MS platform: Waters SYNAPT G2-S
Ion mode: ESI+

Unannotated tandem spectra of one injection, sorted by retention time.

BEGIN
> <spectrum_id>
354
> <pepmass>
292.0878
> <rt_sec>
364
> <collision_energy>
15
mass	rel_int
103.019	158
112.036	335
117.028	132
121.022	147
126.053	103
131.003	646
131.008	138
133.018	212
137.013	435
139.992	97
140.057	145
147.030	147
155.033	97
160.936	104
163.016	367
163.022	107
168.080	1000
170.950	104
207.025	202
207.034	121
208.034	115
292.089	437
END

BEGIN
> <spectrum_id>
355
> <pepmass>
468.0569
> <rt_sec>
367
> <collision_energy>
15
mass	rel_int
125.974	157
139.014	257
179.072	132
192.922	139
202.989	131
203.995	135
204.067	153
204.995	232
206.001	232
290.055	142
291.050	182
291.061	313
292.046	150
292.075	538
293.054	527
293.080	291
294.979	132
295.072	1000
372.965	371
413.972	435
430.999	132
451.052	167
END

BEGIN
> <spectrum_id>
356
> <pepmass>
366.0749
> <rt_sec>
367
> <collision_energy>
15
mass	rel_int
115.011	343
119.040	463
133.925	336
145.046	449
155.024	492
161.033	515
163.048	358
165.005	358
166.022	448
187.040	396
188.047	313
207.034	455
209.052	425
225.080	464
237.064	410
241.064	336
287.085	336
290.065	1000
312.081	433
329.069	307
330.085	578
363.919	425
END

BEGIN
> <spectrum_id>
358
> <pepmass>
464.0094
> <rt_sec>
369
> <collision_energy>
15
mass	rel_int
115.010	78
121.990	25
132.006	23
137.006	138
142.994	54
147.024	27
159.990	53
160.998	21
170.976	39
175.007	76
187.972	27
202.991	1000
203.995	137
288.047	872
289.050	199
464.012	44
END

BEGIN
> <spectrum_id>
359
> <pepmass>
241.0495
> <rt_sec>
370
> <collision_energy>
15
mass	rel_int
105.030	646
115.011	880
118.026	697
120.043	780
129.016	660
129.922	380
133.049	1000
140.908	640
141.015	340
142.995	460
152.004	360
167.005	400
167.020	960
178.012	380
180.018	380
187.006	920
189.877	420
196.994	360
198.049	640
198.928	380
199.072	400
201.931	440
END

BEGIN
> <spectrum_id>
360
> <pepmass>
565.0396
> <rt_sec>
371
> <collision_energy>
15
mass	rel_int
175.080	56
180.033	131
185.058	58
191.029	93
194.833	73
223.017	71
242.971	60
272.957	73
294.992	58
317.110	66
342.042	66
346.908	64
350.928	60
358.932	66
359.940	56
388.973	308
389.076	1000
390.085	222
391.087	154
519.096	83
549.052	60
565.041	925
END

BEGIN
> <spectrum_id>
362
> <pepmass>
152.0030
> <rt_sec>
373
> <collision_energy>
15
mass	rel_int
102.005	6
105.847	16
111.068	22
112.923	10
115.010	16
125.997	117
127.000	5
127.004	8
134.130	15
134.855	8
148.926	9
149.987	89
152.003	1000
END

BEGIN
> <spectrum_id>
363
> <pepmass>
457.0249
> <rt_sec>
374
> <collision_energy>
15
mass	rel_int
279.084	23
281.063	1000
282.067	143
283.069	33
457.025	149
END

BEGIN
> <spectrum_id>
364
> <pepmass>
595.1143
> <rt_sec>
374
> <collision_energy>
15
mass	rel_int
269.947	31
304.982	44
345.035	39
345.048	113
362.357	31
370.930	51
380.917	80
388.936	542
389.931	82
389.940	48
390.933	39
403.945	44
403.955	63
404.951	31
404.957	46
418.971	1000
419.973	286
420.977	39
421.088	36
470.080	148
471.079	43
595.114	84
END

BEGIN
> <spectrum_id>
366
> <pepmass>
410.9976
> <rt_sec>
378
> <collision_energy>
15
mass	rel_int
123.031	185
159.053	205
171.048	185
175.074	170
175.918	205
179.015	190
191.076	185
197.234	180
198.941	165
201.044	180
219.024	170
227.050	305
234.023	203
235.035	1000
236.039	385
237.055	444
256.109	170
319.950	215
330.835	205
336.113	180
378.017	185
410.997	220
END

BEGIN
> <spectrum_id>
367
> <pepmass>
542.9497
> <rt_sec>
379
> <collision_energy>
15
mass	rel_int
136.019	347
143.028	304
149.077	264
151.013	304
160.995	318
175.962	304
198.942	268
225.075	276
253.091	361
271.097	467
282.074	297
311.074	417
329.081	856
330.079	442
330.088	344
339.026	354
347.079	679
348.092	290
367.061	333
369.074	594
374.905	1000
380.755	311
END

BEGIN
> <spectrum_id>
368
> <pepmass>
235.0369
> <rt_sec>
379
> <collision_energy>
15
mass	rel_int
105.028	698
110.930	512
117.025	628
119.079	674
121.052	651
123.070	694
127.002	535
130.856	698
131.999	1000
133.012	558
135.051	628
137.004	837
142.008	744
144.031	814
145.002	674
152.845	628
153.011	884
159.013	791
172.896	558
177.032	651
178.002	884
180.989	604
END

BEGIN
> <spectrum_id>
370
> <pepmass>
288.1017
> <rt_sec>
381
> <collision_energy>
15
mass	rel_int
107.042	354
109.059	201
113.997	127
115.010	974
117.025	129
123.069	654
137.005	479
142.993	1000
143.031	175
144.043	227
145.981	210
151.052	148
155.027	265
158.982	212
159.991	160
170.976	337
172.994	160
175.002	155
200.973	958
201.976	365
202.989	351
244.039	459
END

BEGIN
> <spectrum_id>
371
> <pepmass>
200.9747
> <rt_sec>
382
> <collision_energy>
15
mass	rel_int
105.028	807
115.007	1000
129.011	691
129.021	855
131.911	258
132.942	258
145.046	548
150.995	468
153.012	419
155.022	613
157.000	339
157.036	339
160.972	355
163.995	304
168.018	290
172.980	468
173.066	419
174.972	242
183.122	369
184.893	516
185.061	339
197.897	242
END

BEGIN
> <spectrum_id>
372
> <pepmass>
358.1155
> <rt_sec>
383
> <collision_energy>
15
mass	rel_int
103.014	89
105.025	21
112.032	89
119.036	28
122.995	54
127.050	61
130.997	46
132.000	30
133.012	32
147.022	38
149.000	67
149.005	21
154.060	28
154.064	37
168.070	189
169.077	26
193.010	96
218.043	20
260.064	76
278.064	1000
279.058	31
279.065	142
END

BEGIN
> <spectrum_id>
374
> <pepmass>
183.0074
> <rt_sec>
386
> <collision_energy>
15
mass	rel_int
100.922	317
113.039	444
115.014	1000
127.006	381
128.015	365
129.023	524
131.964	286
140.006	349
141.020	312
143.033	302
151.000	349
152.004	270
153.012	317
155.033	412
156.033	857
165.010	841
166.006	619
169.002	238
169.014	302
170.871	857
END

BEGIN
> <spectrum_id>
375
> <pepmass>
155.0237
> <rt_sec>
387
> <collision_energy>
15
mass	rel_int
111.982	222
115.013	219
129.018	213
129.023	280
130.036	203
141.019	542
142.024	245
142.028	1000
END

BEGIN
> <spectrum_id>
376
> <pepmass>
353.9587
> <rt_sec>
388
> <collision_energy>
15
mass	rel_int
105.032	119
115.011	170
115.014	235
119.008	152
119.041	121
122.999	208
133.015	139
133.052	104
144.051	132
146.992	270
152.057	113
161.001	323
162.004	101
170.982	137
170.988	108
188.986	852
188.991	193
198.946	87
206.045	94
222.958	92
267.008	89
274.043	1000
END

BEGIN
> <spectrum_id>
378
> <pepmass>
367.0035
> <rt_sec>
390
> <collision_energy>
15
mass	rel_int
105.034	332
107.040	200
115.014	194
119.041	257
131.001	274
137.012	354
145.015	246
146.052	280
161.004	206
161.031	303
183.053	252
191.943	417
202.001	189
202.997	1000
203.004	287
204.021	246
222.994	212
223.093	252
274.011	274
280.005	183
288.047	205
288.054	544
END

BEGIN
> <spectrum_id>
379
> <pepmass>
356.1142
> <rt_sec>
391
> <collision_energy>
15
mass	rel_int
105.032	302
107.045	174
118.022	181
135.068	1000
142.022	338
144.050	272
153.070	574
161.075	197
171.019	227
174.981	212
207.043	247
218.992	186
232.034	217
255.031	197
258.910	232
260.016	176
263.064	237
270.095	171
276.036	418
297.060	327
338.080	191
356.115	912
END

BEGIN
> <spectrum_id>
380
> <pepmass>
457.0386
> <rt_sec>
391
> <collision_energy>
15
mass	rel_int
128.016	188
143.034	612
145.048	173
155.029	173
156.036	217
157.046	275
169.040	389
171.055	291
180.026	161
181.036	285
183.051	491
185.066	436
195.047	289
207.041	226
211.072	352
226.089	215
227.098	1000
228.102	183
237.041	167
247.023	208
249.037	196
307.095	178
END

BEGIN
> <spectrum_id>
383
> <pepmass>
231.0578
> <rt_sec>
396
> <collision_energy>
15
mass	rel_int
105.034	479
110.940	396
115.016	412
116.143	354
130.032	750
131.008	1000
135.033	458
137.052	312
144.964	417
148.041	479
150.989	646
160.020	562
161.045	458
168.869	438
173.076	458
177.018	458
178.019	583
179.029	562
190.952	333
199.084	958
207.052	667
229.002	771
END

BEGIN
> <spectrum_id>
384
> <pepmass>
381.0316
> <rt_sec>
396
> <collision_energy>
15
mass	rel_int
107.049	581
125.944	790
136.039	605
141.027	558
153.019	930
154.950	535
190.984	1000
193.042	814
196.888	767
202.006	581
204.107	721
225.034	953
241.017	743
258.924	814
268.947	721
280.069	558
285.805	605
291.328	651
301.053	721
321.029	558
340.968	605
342.275	675
END

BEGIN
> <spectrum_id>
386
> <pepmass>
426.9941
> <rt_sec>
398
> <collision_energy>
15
mass	rel_int
117.030	372
119.047	552
122.055	260
129.027	393
161.079	228
167.031	558
185.069	414
199.082	568
203.112	361
211.079	228
213.057	250
214.866	250
239.010	239
239.046	292
251.021	1000
251.103	331
251.114	393
299.026	260
302.002	255
353.127	299
360.711	271
384.195	287
END

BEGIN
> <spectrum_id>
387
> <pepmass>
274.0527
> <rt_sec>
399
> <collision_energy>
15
mass	rel_int
102.933	537
105.036	765
110.978	634
116.020	805
121.024	511
129.027	537
143.964	780
146.054	756
149.013	1000
156.840	634
165.012	680
176.963	902
187.971	780
189.001	537
195.002	512
199.046	976
199.084	901
201.096	683
206.022	634
211.075	537
229.020	902
234.997	878
END

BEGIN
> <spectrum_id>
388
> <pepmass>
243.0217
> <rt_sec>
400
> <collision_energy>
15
mass	rel_int
103.022	528
110.942	500
123.853	355
128.019	903
129.029	629
141.024	661
145.057	355
148.036	339
149.011	371
154.931	484
160.832	306
167.144	339
168.002	484
170.050	613
178.954	323
183.050	306
185.035	452
198.025	468
199.078	1000
200.075	452
206.967	403
225.019	613
END

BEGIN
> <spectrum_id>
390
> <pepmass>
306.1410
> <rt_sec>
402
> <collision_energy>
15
mass	rel_int
104.998	313
123.040	815
129.027	334
130.006	324
136.920	428
138.941	313
139.947	491
148.939	418
153.952	386
155.037	449
157.048	366
159.024	334
172.934	763
175.090	334
175.974	407
192.962	366
206.136	366
209.803	564
223.027	1000
238.994	470
244.055	428
306.144	898
END

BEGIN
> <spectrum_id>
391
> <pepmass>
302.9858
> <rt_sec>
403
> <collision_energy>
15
mass	rel_int
105.036	500
116.979	293
119.048	1000
120.012	283
121.052	293
125.953	304
152.966	391
162.085	359
163.984	391
165.018	356
165.024	288
170.050	446
172.059	315
174.005	348
174.014	293
176.092	326
178.054	359
193.013	337
208.003	391
218.046	381
245.058	326
285.052	370
END

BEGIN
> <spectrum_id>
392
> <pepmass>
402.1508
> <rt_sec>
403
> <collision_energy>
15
mass	rel_int
105.034	182
119.974	265
123.924	183
133.060	254
137.088	198
142.029	142
142.971	209
163.922	137
164.968	183
179.966	198
181.095	417
185.949	137
186.981	148
303.043	168
304.850	193
324.012	137
331.097	155
337.927	137
352.312	142
362.070	249
365.093	168
402.149	1000
END

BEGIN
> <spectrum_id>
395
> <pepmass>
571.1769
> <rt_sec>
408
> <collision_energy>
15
mass	rel_int
121.100	586
137.094	377
144.102	556
175.113	357
193.920	298
203.115	497
239.007	308
239.092	625
257.153	506
259.062	348
299.239	1000
336.229	308
350.231	298
358.131	357
393.280	462
395.151	407
395.232	338
396.937	348
463.913	348
508.258	328
529.657	467
534.276	596
END
